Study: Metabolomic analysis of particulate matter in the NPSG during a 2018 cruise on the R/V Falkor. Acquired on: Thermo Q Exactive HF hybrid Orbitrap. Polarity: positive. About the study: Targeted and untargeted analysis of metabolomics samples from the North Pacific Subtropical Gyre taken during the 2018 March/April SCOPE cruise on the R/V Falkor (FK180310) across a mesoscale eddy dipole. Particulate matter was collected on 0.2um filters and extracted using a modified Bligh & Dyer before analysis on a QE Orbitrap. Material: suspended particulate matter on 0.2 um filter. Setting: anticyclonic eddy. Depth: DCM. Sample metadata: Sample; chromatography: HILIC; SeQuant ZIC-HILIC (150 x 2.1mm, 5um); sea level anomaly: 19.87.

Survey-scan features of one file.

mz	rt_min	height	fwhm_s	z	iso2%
104.107	13.52	3.7e5	3	-	-
444.867	13.52	3.7e5	3	-	-
244.227	13.52	3.6e5	3	-	-
211.133	13.52	3.4e5	272	-	-
343.295	13.52	3.3e5	3	-	-
91.055	13.52	3.1e5	404	-	-
74.097	13.63	3.2e6	521	-	-
268.014	13.66	1.1e6	79	-	-
384.934	13.66	3.3e5	61	-	-
94.546	13.66	3.0e5	13	-	-
169.086	13.75	6.4e5	554	-	-
94.546	13.79	2.9e5	17	-	-
95.086	13.82	4.6e5	610	-	-
183.102	13.82	4.0e5	484	-	-
139.075	13.82	3.6e5	544	-	-
109.065	13.82	3.4e5	543	-	-
296.046	13.84	7.6e5	378	-	-
312.041	13.84	4.9e5	136	-	-
284.004	13.84	4.2e5	59	-	-
182.032	14.05	7.0e5	397	-	-
94.546	14.33	2.9e5	14	-	-
180.044	14.34	9.8e5	378	-	-
94.546	14.75	3.1e5	13	-	-
87.092	14.83	6.2e5	4	-	-
104.071	15.57	3.3e5	398	-	-
87.092	15.59	9.8e5	4	-	-
101.071	15.59	3.4e5	4	-	-
89.071	15.59	3.1e5	4	-	-
128.954	16.23	4.0e5	5	-	-
124.041	16.27	3.2e6	384	-	-
181.031	16.29	2.4e6	357	-	-
125.038	16.54	3.7e6	385	-	-
183.028	16.54	7.1e5	359	-	-
114.092	16.54	4.0e5	670	-	-
87.092	16.56	9.0e5	4	-	-
128.954	16.56	4.5e5	7	-	-
120.972	16.56	3.6e5	4	-	-
225.021	16.62	5.1e5	357	-	-
182.078	16.62	3.8e5	374	-	-
175.119	16.83	3.8e5	40	-	-
